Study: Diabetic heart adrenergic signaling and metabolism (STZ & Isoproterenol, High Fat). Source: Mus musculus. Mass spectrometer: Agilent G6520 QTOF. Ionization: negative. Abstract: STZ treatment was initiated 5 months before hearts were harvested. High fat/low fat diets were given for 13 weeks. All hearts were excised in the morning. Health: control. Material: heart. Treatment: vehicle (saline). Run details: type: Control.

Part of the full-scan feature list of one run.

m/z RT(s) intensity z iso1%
311.002 1157 9.6e2 - -
462.927 1158 3.8e3 - -
78.954 1158 3.5e3 - -
288.949 1158 2.0e3 - -
444.916 1158 2.0e3 1 25
348.931 1158 1.3e3 - -
168.974 1158 1.1e3 - -
116.948 1158 9.6e2 - -
156.934 1158 8.2e2 - -
243.020 1159 2.5e3 - -
351.045 1159 1.9e3 - -
392.935 1159 1.8e3 1 23
332.972 1159 1.4e3 - -
160.954 1159 1.1e3 - -
260.014 1159 1.1e3 - -
410.945 1160 1.2e3 - -
401.010 1161 2.9e3 - -
192.979 1161 2.1e3 - -
174.944 1161 1.2e3 - -
326.949 1162 3.4e3 1 21
212.951 1162 9.8e2 - -
248.969 1163 1.2e3 - -
264.027 1163 1.1e3 - -
822.075 1164 1.4e3 1 45
391.556 1165 1.4e3 - -
807.098 1166 1.9e3 - -
111.002 1166 1.3e3 - -
495.044 1166 1.1e3 - -
198.986 1166 1.1e3 - -
196.895 1166 9.6e2 - -
172.997 1167 2.9e3 - -
129.014 1167 1.0e3 - -
302.931 1167 8.3e2 - -
481.014 1168 1.4e3 - -
247.031 1168 9.9e2 - -
364.880 1168 9.7e2 - -
519.033 1168 8.5e2 - -
828.960 1169 1.3e3 - -
257.913 1169 1.1e3 - -
359.074 1169 1.0e3 - -
938.969 1169 9.1e2 - -
287.900 1169 8.4e2 - -
214.906 1170 1.3e3 - -
207.059 1171 1.8e3 - -
206.058 1172 2.5e3 - -
194.902 1172 1.7e3 - -
266.080 1172 8.7e2 - -
134.040 1173 2.7e3 - -
194.898 1173 2.4e3 - -
295.081 1173 1.6e3 - -
326.961 1173 1.2e3 - -
309.089 1174 3.9e3 1 19
326.894 1174 2.2e3 - -
188.954 1174 1.8e3 - -
564.032 1174 1.4e3 - -
110.980 1175 2.5e3 - -
134.906 1175 2.0e3 - -
480.052 1175 1.0e3 - -
156.934 1175 1.0e3 - -
216.899 1175 9.0e2 - -
118.936 1176 4.2e3 - -
252.903 1176 3.9e3 - -
174.938 1176 1.4e3 - -
272.872 1176 1.0e3 - -
1017.929 1176 8.0e2 - -
435.050 1177 9.9e2 - -
731.069 1178 1.7e3 1 38
280.221 1178 1.1e3 - -
513.023 1178 1.1e3 1 31
396.849 1178 1.0e3 - -
747.041 1178 8.8e2 - -
420.980 1178 8.0e2 - -
247.036 1179 1.7e3 - -
304.049 1180 4.0e3 - -
386.018 1180 2.2e3 - -
236.013 1180 2.1e3 - -
230.011 1180 2.1e3 - -
478.965 1180 1.6e3 1 28
693.041 1181 1.2e3 - -
344.996 1181 1.1e3 - -
612.342 1182 9.9e2 - -
444.889 1182 9.3e2 - -
143.039 1182 8.1e2 - -
259.911 1182 8.1e2 - -
655.085 1183 3.6e3 1 28
272.077 1183 3.5e3 1 15
198.945 1183 3.3e3 - -
287.939 1183 2.2e3 - -
336.885 1183 2.0e3 - -
197.948 1183 1.1e3 - -
504.059 1183 9.1e2 - -
365.915 1183 8.2e2 - -
677.066 1183 8.2e2 - -
671.057 1184 2.9e3 1 32
366.911 1184 2.6e3 1 25
171.058 1184 1.5e3 - -
338.035 1184 1.2e3 - -
661.104 1184 1.0e3 - -
270.924 1185 1.4e3 - -
127.068 1185 8.7e2 - -
174.946 1186 9.3e2 - -
455.080 1187 3.1e3 1 23
136.929 1188 2.2e3 - -
173.949 1188 1.3e3 - -
258.910 1191 3.8e3 - -
233.914 1191 3.5e3 - -
310.890 1191 1.9e3 1 29
196.895 1191 1.4e3 - -
643.093 1191 9.0e2 - -
156.937 1191 8.2e2 - -
310.887 1192 1.5e3 - -
364.874 1192 1.5e3 - -
312.893 1192 1.2e3 1 28
116.952 1192 1.0e3 - -
274.869 1192 8.5e2 - -
292.879 1193 3.9e3 - -
234.911 1193 2.8e3 - -
214.904 1193 1.9e3 - -
174.946 1195 1.1e3 - -
151.031 1198 9.4e2 - -
423.012 1199 1.0e3 - -
449.273 1199 9.4e2 - -
245.001 1200 2.2e3 - -
421.969 1200 1.4e3 - -
304.047 1200 1.4e3 - -
450.015 1201 2.7e3 - -
731.051 1201 2.5e3 1 38
428.031 1201 2.2e3 - -
419.973 1201 2.1e3 - -
390.005 1201 1.2e3 - -
384.991 1201 1.2e3 - -
386.011 1201 9.8e2 - -
730.091 1201 9.6e2 - -
366.914 1201 8.0e2 - -
210.991 1202 3.5e3 - -
192.980 1202 1.2e3 - -
730.097 1202 1.2e3 - -
150.972 1202 1.2e3 - -
737.054 1202 8.9e2 - -
561.957 1203 3.9e3 1 27
360.059 1203 3.9e3 - -
262.993 1203 2.4e3 - -
753.049 1203 1.5e3 - -
517.009 1203 1.3e3 - -
349.046 1203 1.1e3 - -
509.974 1203 9.5e2 - -
704.126 1203 9.3e2 - -
441.952 1203 8.6e2 - -
639.929 1204 1.4e3 - -
439.035 1204 1.2e3 - -
959.944 1204 1.0e3 - -
657.942 1204 1.0e3 - -
483.981 1204 9.9e2 - -
280.224 1204 8.8e2 - -
256.226 1204 8.8e2 - -
576.053 1205 2.3e3 1 21
481.970 1206 3.2e3 1 16
588.053 1206 2.2e3 1 21
604.049 1206 1.5e3 - -
485.970 1206 1.4e3 - -
459.035 1207 2.6e3 - -
585.948 1207 9.1e2 - -
938.966 1207 8.8e2 - -
487.975 1207 8.6e2 - -
505.237 1207 8.4e2 - -
459.984 1209 2.4e3 1 19
114.927 1210 3.5e3 - -
121.023 1211 2.2e3 - -
338.873 1211 1.2e3 - -
134.916 1211 1.0e3 - -
178.960 1211 8.8e2 - -
1033.906 1212 3.4e3 1 24
165.011 1212 1.6e3 - -
254.966 1213 2.3e3 - -
360.861 1213 1.1e3 - -
196.910 1213 9.2e2 - -
118.945 1214 2.8e3 - -
352.844 1214 1.8e3 - -
262.991 1215 1.7e3 - -
476.802 1215 9.4e2 - -
134.887 1215 8.2e2 - -
428.832 1215 8.1e2 - -
452.798 1216 1.0e3 - -
280.895 1216 9.5e2 - -
291.020 1216 8.6e2 - -
356.841 1217 2.9e3 - -
394.830 1217 2.4e3 - -
178.877 1217 1.2e3 - -
414.828 1217 1.1e3 - -
200.936 1217 1.1e3 - -
220.890 1217 9.7e2 - -
158.919 1218 1.4e3 - -
376.826 1218 1.3e3 - -
414.832 1218 1.0e3 - -
235.903 1218 1.0e3 - -
354.838 1218 8.6e2 - -
280.897 1219 9.2e2 - -
336.873 1220 3.5e3 - -
316.866 1220 1.3e3 - -
214.883 1220 1.3e3 - -
238.892 1220 1.2e3 - -
514.761 1220 1.0e3 - -
96.964 1221 2.9e3 - -
358.864 1221 1.3e3 - -
478.801 1221 8.7e2 - -
326.976 1221 8.2e2 - -
318.861 1222 1.2e3 - -
315.869 1222 1.1e3 - -
156.928 1223 2.5e3 - -
1017.937 1223 2.2e3 - -
436.802 1223 2.1e3 - -
450.819 1223 1.4e3 - -
454.803 1225 1.4e3 - -
340.862 1225 1.1e3 - -
396.837 1225 9.4e2 - -
313.877 1225 8.6e2 - -
330.872 1226 2.5e3 - -
316.863 1226 1.3e3 - -
237.891 1226 9.6e2 - -
454.810 1227 1.3e3 - -
196.907 1227 9.6e2 - -
505.242 1228 1.0e3 - -
375.832 1229 1.0e3 - -
175.938 1229 9.5e2 - -
297.858 1229 9.4e2 - -
258.903 1231 1.3e3 - -
476.809 1231 1.2e3 - -
194.932 1232 3.7e3 - -
392.845 1232 1.7e3 - -
260.899 1232 1.3e3 - -
505.247 1232 9.9e2 - -
512.769 1232 9.1e2 - -
347.036 1232 8.9e2 - -
232.903 1233 3.4e3 - -
316.867 1233 1.2e3 - -
531.255 1233 9.3e2 - -
276.879 1234 1.5e3 - -
200.937 1234 9.9e2 - -
158.927 1235 1.1e3 - -
256.890 1236 1.0e3 - -
435.800 1237 9.6e2 - -
374.833 1238 4.4e3 - -
434.804 1238 2.5e3 - -
432.811 1238 1.8e3 - -
134.912 1238 8.1e2 - -
214.882 1239 1.4e3 - -
292.876 1239 1.1e3 - -
196.904 1239 9.4e2 - -
256.225 1240 8.4e2 - -
376.832 1240 8.3e2 - -
336.877 1241 2.1e3 - -
178.957 1241 9.5e2 - -
280.225 1242 8.3e2 - -
235.903 1243 1.8e3 - -
274.872 1243 1.3e3 - -
276.879 1244 1.4e3 - -
354.836 1244 1.4e3 - -
398.839 1244 1.0e3 - -
338.873 1245 1.8e3 - -
295.867 1245 1.4e3 - -
178.959 1245 8.9e2 - -
373.843 1245 8.5e2 - -
390.853 1246 3.2e3 1 24
152.920 1246 1.2e3 - -
432.808 1247 2.0e3 1 33
476.817 1247 1.1e3 - -
372.842 1248 4.2e3 - -
330.883 1248 2.2e3 1 19
274.868 1249 1.2e3 - -
259.909 1249 8.2e2 - -
384.952 1251 1.1e3 - -
262.994 1252 3.4e3 1 23
136.930 1253 1.9e3 - -
350.846 1253 8.4e2 - -
489.257 1255 8.1e2 - -
116.947 1257 1.4e3 - -
487.263 1258 1.1e3 - -
138.933 1258 1.0e3 - -
306.064 1259 2.8e3 1 19
1112.952 1259 1.1e3 - -
156.935 1260 1.2e3 - -
332.849 1262 1.0e3 - -
311.894 1263 8.3e2 - -
330.849 1264 8.2e2 - -
449.276 1265 8.6e2 - -
280.224 1266 9.1e2 - -
214.907 1267 1.9e3 - -
312.890 1267 1.8e3 - -
198.944 1268 1.7e3 - -
112.931 1268 1.1e3 - -
214.904 1269 1.9e3 - -
338.881 1269 8.8e2 - -
292.880 1270 4.0e3 - -
288.899 1270 3.8e3 - -
210.922 1271 2.3e3 - -
487.266 1271 1.2e3 - -
136.930 1272 2.7e3 - -
116.949 1272 1.2e3 - -
463.247 1272 8.5e2 - -
364.875 1273 2.0e3 1 26
476.076 1273 1.8e3 - -
173.949 1274 1.4e3 - -
293.879 1274 9.6e2 - -
332.844 1274 8.6e2 - -
287.900 1275 1.4e3 - -
233.914 1276 4.4e3 - -
310.890 1276 2.1e3 - -
396.849 1276 1.5e3 - -
461.255 1277 1.3e3 - -
268.889 1277 9.4e2 - -
310.888 1278 2.0e3 - -
366.875 1278 1.1e3 - -
337.883 1278 8.6e2 - -
122.962 1279 1.4e3 - -
358.111 1280 1.9e3 - -
509.076 1281 2.3e3 - -
344.095 1281 1.3e3 - -
384.018 1283 4.2e3 - -
273.872 1283 3.4e3 - -
247.044 1283 1.6e3 - -
399.991 1283 1.2e3 - -
421.991 1283 8.3e2 - -
350.846 1284 3.6e3 1 28
136.885 1284 2.2e3 - -
428.822 1284 1.1e3 - -
270.881 1284 1.0e3 - -
732.057 1285 1.6e3 - -
440.012 1285 1.4e3 - -
419.994 1285 8.8e2 - -
312.890 1286 1.1e3 - -
510.962 1289 2.0e3 - -
390.989 1290 2.5e3 - -
466.976 1290 2.3e3 - -
747.299 1290 1.2e3 1 44
1065.082 1291 3.5e3 1 47
739.026 1291 3.3e3 1 45
755.013 1291 3.2e3 1 32
1081.056 1291 1.2e3 - -
247.047 1291 1.1e3 - -
564.938 1291 1.1e3 1 48
756.015 1291 9.3e2 - -
577.039 1292 2.3e3 1 27
388.980 1292 9.3e2 - -
1103.038 1292 8.1e2 - -
407.990 1293 2.4e3 - -
719.026 1293 1.9e3 - -
703.050 1293 1.6e3 1 28
528.974 1293 1.5e3 - -
420.953 1293 1.3e3 - -
373.021 1293 1.2e3 - -
449.999 1293 9.4e2 - -
426.981 1294 2.9e3 1 16
658.927 1294 1.2e3 - -
776.999 1294 1.1e3 - -
640.917 1295 1.6e3 1 39
484.964 1295 1.6e3 - -
1087.062 1295 1.6e3 - -
192.980 1295 1.4e3 - -
588.936 1295 1.4e3 1 34
138.973 1295 1.2e3 - -
116.952 1295 1.0e3 - -
1067.069 1295 9.4e2 1 42
445.998 1295 8.7e2 - -
737.015 1295 8.2e2 1 51
426.004 1296 4.3e3 - -
450.998 1296 3.7e3 - -
234.907 1296 1.7e3 - -
719.034 1297 2.1e3 - -
150.972 1297 2.0e3 - -
432.988 1297 1.2e3 - -
408.990 1297 1.1e3 - -
96.964 1298 1.3e3 - -
369.173 1298 8.6e2 - -
267.061 1299 1.8e3 - -
386.979 1299 1.6e3 - -
371.011 1299 1.1e3 - -
451.999 1299 8.9e2 - -
524.927 1300 1.7e3 1 31
442.937 1301 1.4e3 - -
428.960 1301 1.1e3 - -
449.995 1301 8.7e2 - -
373.026 1302 8.3e2 - -
132.894 1303 1.1e3 - -
136.026 1303 8.8e2 - -
177.886 1304 2.4e3 - -
178.880 1304 2.2e3 - -
117.923 1304 1.2e3 - -
274.870 1305 4.3e3 1 15
192.902 1305 3.0e3 - -
426.970 1305 2.2e3 - -
135.887 1305 2.1e3 - -
270.877 1305 1.6e3 - -
159.885 1306 2.6e3 - -
428.821 1306 1.6e3 1 31
280.222 1309 8.1e2 - -
603.944 1310 1.1e3 - -
637.092 1312 1.2e3 - -
285.061 1313 2.3e3 - -
461.252 1313 9.1e2 - -
388.977 1313 8.5e2 - -
